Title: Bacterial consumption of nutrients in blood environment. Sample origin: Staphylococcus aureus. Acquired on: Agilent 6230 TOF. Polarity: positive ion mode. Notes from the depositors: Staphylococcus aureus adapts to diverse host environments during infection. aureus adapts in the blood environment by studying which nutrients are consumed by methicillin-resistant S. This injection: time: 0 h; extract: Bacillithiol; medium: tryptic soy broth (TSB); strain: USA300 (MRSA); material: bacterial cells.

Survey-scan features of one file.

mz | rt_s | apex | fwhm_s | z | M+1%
504.330 | 52 | 5.0e4 | 9 | - | -
492.327 | 52 | 4.4e4 | 14 | 1 | 35
880.544 | 57 | 7.3e5 | 5 | 1 | 65
936.519 | 57 | 2.5e5 | 5 | 1 | 66
604.452 | 57 | 1.7e5 | 11 | 1 | 42
660.429 | 57 | 1.6e5 | 5 | 1 | 46
539.325 | 57 | 1.3e5 | 8 | - | -
546.341 | 57 | 8.0e4 | 11 | - | -
540.329 | 57 | 7.9e4 | 8 | - | -
864.550 | 57 | 7.8e4 | 8 | 1 | 66
920.658 | 57 | 5.3e4 | 6 | 1 | 64
696.349 | 57 | 5.0e4 | 7 | - | -
406.258 | 58 | 9.6e6 | 9 | 1 | 35
894.559 | 58 | 9.1e5 | 4 | 1 | 64
405.250 | 58 | 5.3e5 | 8 | - | -
447.286 | 58 | 3.8e5 | 8 | 1 | 38
422.253 | 58 | 3.8e5 | 9 | 1 | 32
489.317 | 58 | 3.6e5 | 9 | - | -
524.335 | 58 | 3.2e5 | 5 | 1 | 42
618.467 | 58 | 3.0e5 | 9 | 1 | 43
533.344 | 58 | 2.5e5 | 6 | 1 | 38
1042.551 | 58 | 2.3e5 | 7 | 1 | 70
464.300 | 58 | 2.2e5 | 8 | 1 | 38
531.280 | 58 | 1.8e5 | 9 | 1 | 37
892.544 | 58 | 1.7e5 | 6 | 1 | 69
547.357 | 58 | 1.7e5 | 6 | - | -
436.249 | 58 | 1.7e5 | 7 | - | -
535.357 | 58 | 1.6e5 | 6 | 1 | 32
371.320 | 58 | 1.6e5 | 8 | - | -
420.274 | 58 | 1.0e5 | 8 | - | -
776.561 | 58 | 1.0e5 | 4 | 1 | 62
521.344 | 58 | 9.3e4 | 6 | 1 | 37
616.453 | 58 | 6.0e4 | 12 | 1 | 56
523.329 | 58 | 5.9e4 | 9 | - | -
1084.698 | 58 | 5.4e4 | 9 | 1 | 80
796.532 | 58 | 4.8e4 | 7 | 1 | 64
371.107 | 58 | 4.5e4 | 9 | - | -
878.566 | 58 | 4.3e4 | 7 | 1 | 76
475.302 | 59 | 1.7e5 | 6 | - | -
357.334 | 59 | 1.6e5 | 9 | - | -
288.180 | 59 | 1.3e5 | 8 | - | -
391.292 | 59 | 9.8e4 | 10 | 1 | 29
473.327 | 59 | 6.5e4 | 9 | - | -
574.325 | 59 | 6.5e4 | 8 | 1 | 42
384.164 | 59 | 5.8e4 | 4 | - | -
766.467 | 59 | 5.4e4 | 7 | 1 | 51
450.214 | 59 | 4.3e4 | 7 | 1 | 39
838.421 | 59 | 4.0e4 | 5 | - | -
516.321 | 59 | 3.9e4 | 7 | - | -
698.499 | 59 | 3.8e4 | 11 | 1 | 50
579.284 | 59 | 3.8e4 | 8 | - | -
637.312 | 60 | 8.0e4 | 7 | 1 | 38
695.352 | 60 | 4.0e4 | 7 | - | -
1068.700 | 62 | 3.4e6 | 5 | 1 | 80
820.459 | 62 | 5.1e5 | 4 | 1 | 60
1067.689 | 62 | 8.3e4 | 6 | - | -
593.405 | 62 | 4.3e4 | 9 | - | -
490.322 | 63 | 1.1e5 | 9 | - | -
481.324 | 63 | 5.4e4 | 4 | - | -
469.321 | 63 | 5.3e4 | 6 | - | -
696.484 | 63 | 4.8e4 | 11 | 1 | 51
458.262 | 63 | 4.4e4 | 8 | - | -
950.620 | 63 | 4.2e4 | 4 | - | -
670.471 | 63 | 4.0e4 | 10 | 1 | 50
663.458 | 64 | 2.1e6 | 11 | 1 | 50
279.164 | 64 | 5.6e5 | 9 | 1 | 19
721.497 | 64 | 3.0e5 | 11 | 1 | 57
723.511 | 64 | 2.4e5 | 12 | 1 | 45
709.503 | 64 | 1.8e5 | 17 | 1 | 50
199.175 | 64 | 1.8e5 | 8 | - | -
309.248 | 64 | 6.1e4 | 8 | - | -
259.198 | 64 | 6.0e4 | 10 | - | -
287.233 | 64 | 5.5e4 | 9 | - | -
609.163 | 64 | 5.3e4 | 8 | 1 | 38
149.024 | 64 | 5.1e4 | 9 | - | -
704.482 | 64 | 4.4e4 | 11 | 1 | 57
235.176 | 64 | 4.3e4 | 8 | - | -
363.219 | 64 | 4.1e4 | 8 | - | -
250.122 | 65 | 7.5e6 | 9 | 1 | 15
912.566 | 65 | 4.5e5 | 7 | 1 | 61
266.154 | 65 | 4.4e5 | 9 | - | -
170.058 | 65 | 1.0e5 | 9 | - | -
305.266 | 65 | 9.8e4 | 4 | - | -
81.067 | 65 | 8.1e4 | 8 | - | -
439.309 | 65 | 7.5e4 | 6 | - | -
377.328 | 65 | 6.4e4 | 12 | - | -
315.186 | 65 | 6.3e4 | 8 | - | -
249.190 | 65 | 6.3e4 | 8 | - | -
297.283 | 65 | 6.0e4 | 11 | - | -
631.146 | 65 | 5.5e4 | 7 | - | -
135.099 | 65 | 4.0e4 | 8 | - | -
213.165 | 65 | 4.0e4 | 7 | - | -
310.314 | 66 | 2.5e5 | 9 | - | -
223.099 | 66 | 1.9e5 | 9 | - | -
195.108 | 66 | 8.4e4 | 5 | - | -
226.184 | 66 | 8.2e4 | 10 | - | -
354.341 | 66 | 7.4e4 | 10 | - | -
363.313 | 66 | 6.7e4 | 9 | - | -
253.188 | 66 | 6.4e4 | 8 | - | -
505.413 | 66 | 6.1e4 | 8 | - | -
